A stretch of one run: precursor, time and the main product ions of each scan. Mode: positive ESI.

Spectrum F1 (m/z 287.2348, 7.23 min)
111.1118 / 10
123.0827 / 9
137.1272 / 9
163.1111 / 9
177.1146 / 9
203.1799 / 8
211.2110 / 19
231.1714 / 8
269.2354 / 18
287.2322 / 100

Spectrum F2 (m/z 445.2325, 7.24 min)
233.0830 / 18
264.0530 / 10
315.0921 / 22
333.1020 / 20
425.3387 / 15
427.3479 / 17
443.2234 / 12
443.3302 / 98
443.3777 / 10
445.2381 / 100

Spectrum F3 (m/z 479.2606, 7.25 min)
199.1368 / 13
247.1338 / 13
266.1178 / 12
287.2794 / 13
423.1966 / 32
459.3373 / 26
461.3667 / 20
477.2135 / 17
477.3340 / 48
479.2669 / 100

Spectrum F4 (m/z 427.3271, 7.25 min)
195.1169 / 57
197.1409 / 57
230.1684 / 56
239.2165 / 61
263.2307 / 64
306.2216 / 54
381.3126 / 88
382.2998 / 67
409.3341 / 100
411.3072 / 57

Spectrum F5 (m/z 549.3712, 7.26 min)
133.0846 / 9
215.1119 / 5
233.0743 / 17
337.1046 / 67
338.1061 / 7
381.1957 / 8
546.3630 / 9
546.4155 / 14
547.3729 / 9
549.3687 / 100

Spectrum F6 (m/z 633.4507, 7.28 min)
147.1242 / 5
177.1053 / 4
207.0148 / 5
263.2050 / 5
337.1933 / 5
365.0983 / 4
615.4251 / 5
631.3579 / 8
631.4113 / 41
633.4435 / 100

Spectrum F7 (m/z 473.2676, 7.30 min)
113.0207 / 36
169.0822 / 39
231.0081 / 65
281.2455 / 27
287.0684 / 67
315.1401 / 51
343.1450 / 44
411.3295 / 49
417.2192 / 27
471.3400 / 100

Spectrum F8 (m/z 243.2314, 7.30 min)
91.0457 / 51
103.0731 / 56
117.0854 / 27
135.1173 / 42
149.1024 / 100
173.1373 / 45
183.1776 / 47
201.1916 / 81
219.1896 / 48
239.8864 / 42

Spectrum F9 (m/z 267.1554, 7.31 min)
95.0840 / 16
175.1527 / 15
193.0883 / 11
210.1171 / 16
212.9865 / 10
265.2513 / 3
267.1539 / 100

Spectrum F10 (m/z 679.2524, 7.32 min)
337.0493 / 5
337.1038 / 57
338.1097 / 10
365.1347 / 100
366.0884 / 3
366.1418 / 24
367.1415 / 3
677.4453 / 3

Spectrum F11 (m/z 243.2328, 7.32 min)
161.1382 / 32
167.1425 / 60
183.1413 / 40
187.1053 / 35
201.1844 / 100
205.1908 / 29
224.1970 / 16
225.1865 / 12

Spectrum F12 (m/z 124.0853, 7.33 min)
123.0798 / 13
124.0385 / 31
124.0888 / 100
124.2739 / 5
124.3985 / 4

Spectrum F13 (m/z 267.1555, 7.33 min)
95.0864 / 5
141.0924 / 7
221.1611 / 7
247.2116 / 5
249.1400 / 7
249.2224 / 6
265.2077 / 6
265.2545 / 5
267.1528 / 100

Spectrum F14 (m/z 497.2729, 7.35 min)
243.1112 / 13
261.1079 / 13
295.2190 / 17
365.1977 / 34
439.1628 / 16
441.1976 / 25
494.3318 / 14
495.2473 / 100
495.3460 / 20
497.2721 / 83

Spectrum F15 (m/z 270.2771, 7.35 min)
119.0916 / 12
135.1156 / 10
144.1362 / 10
145.0920 / 12
157.1053 / 7
188.1472 / 9
224.0551 / 9
251.2281 / 7
253.1920 / 9
270.2757 / 100

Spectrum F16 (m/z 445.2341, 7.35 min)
161.0958 / 10
179.0670 / 8
233.0788 / 18
259.0326 / 26
397.3435 / 11
410.3372 / 8
427.3498 / 9
443.2607 / 18
443.3371 / 100
445.2325 / 72

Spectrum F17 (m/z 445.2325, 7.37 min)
154.0805 / 10
173.1036 / 12
191.1303 / 12
209.1238 / 10
259.0413 / 22
411.3761 / 12
425.3532 / 17
443.2583 / 12
443.3306 / 79
445.2333 / 100

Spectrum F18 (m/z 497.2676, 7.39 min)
247.1546 / 5
261.1056 / 11
277.2161 / 7
295.2228 / 4
296.2115 / 4
385.1425 / 5
441.2018 / 15
495.2469 / 7
495.3290 / 5
497.2694 / 100

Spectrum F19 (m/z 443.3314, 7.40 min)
93.0424 / 10
154.8946 / 10
175.1037 / 13
233.0801 / 26
257.2054 / 10
423.3274 / 11
424.3388 / 11
425.3375 / 10
441.3221 / 41
443.3314 / 100

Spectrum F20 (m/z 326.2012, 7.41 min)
153.1694 / 12
221.1691 / 11
248.2039 / 15
249.1779 / 15
257.0825 / 13
269.1266 / 12
276.2419 / 13
289.3071 / 11
307.2616 / 20
326.2034 / 100

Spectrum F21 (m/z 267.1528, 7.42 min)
109.0956 / 19
111.1188 / 11
167.1385 / 14
226.0501 / 12
249.1478 / 11
251.1879 / 9
262.0679 / 12
267.1502 / 100

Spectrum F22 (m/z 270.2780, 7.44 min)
97.1057 / 12
149.1420 / 8
181.1611 / 10
186.1524 / 8
195.0960 / 10
227.2022 / 8
233.2161 / 8
251.2221 / 7
252.2401 / 11
270.2785 / 100

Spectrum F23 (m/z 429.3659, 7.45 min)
95.0828 / 32
156.1110 / 29
161.1294 / 28
174.1385 / 28
355.2079 / 26
411.3530 / 68
413.3258 / 25
427.3078 / 86
427.3547 / 39
429.3636 / 100

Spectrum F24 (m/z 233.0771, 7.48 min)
101.0576 / 100

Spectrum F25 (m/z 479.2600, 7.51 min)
255.0935 / 6
267.2115 / 5
367.1302 / 6
413.3196 / 5
423.1715 / 10
423.1937 / 8
476.3490 / 5
477.2772 / 5
477.3303 / 5
479.2628 / 100

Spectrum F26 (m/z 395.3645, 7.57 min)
97.1052 / 22
133.1038 / 28
157.0964 / 21
187.1411 / 36
215.1617 / 21
255.2083 / 24
261.2187 / 28
377.3274 / 25
393.2739 / 32
395.3610 / 100

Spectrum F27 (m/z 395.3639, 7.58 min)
83.0854 / 16
119.0722 / 15
145.1021 / 15
196.1202 / 16
202.1710 / 15
229.1584 / 17
267.1863 / 16
275.2637 / 17
377.3253 / 26
395.3652 / 100

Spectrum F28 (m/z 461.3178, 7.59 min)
207.1733 / 25
409.3456 / 23
427.3607 / 29
442.3509 / 23
443.3054 / 49
445.3614 / 100
458.3501 / 23
459.3146 / 79
459.3582 / 52
461.3113 / 53

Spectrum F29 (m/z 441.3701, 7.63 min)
95.0851 / 34
151.1530 / 23
156.1473 / 24
175.1469 / 29
189.1613 / 24
201.1503 / 22
217.1731 / 22
423.3596 / 46
439.3232 / 100
441.3639 / 80

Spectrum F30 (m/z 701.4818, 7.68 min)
177.1134 / 9
233.0724 / 13
261.1124 / 11
291.2360 / 11
299.2262 / 11
325.1895 / 10
699.2711 / 16
699.3653 / 9
699.4650 / 21
701.4811 / 100

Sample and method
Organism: Homo sapiens
Mass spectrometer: maXis
This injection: material: skin swab; extract: 80% methanol; clinical group: deceased; method: reverse phase C18, positive ESI, maXis II; treatment: decomposition of donor body outdoors
Study: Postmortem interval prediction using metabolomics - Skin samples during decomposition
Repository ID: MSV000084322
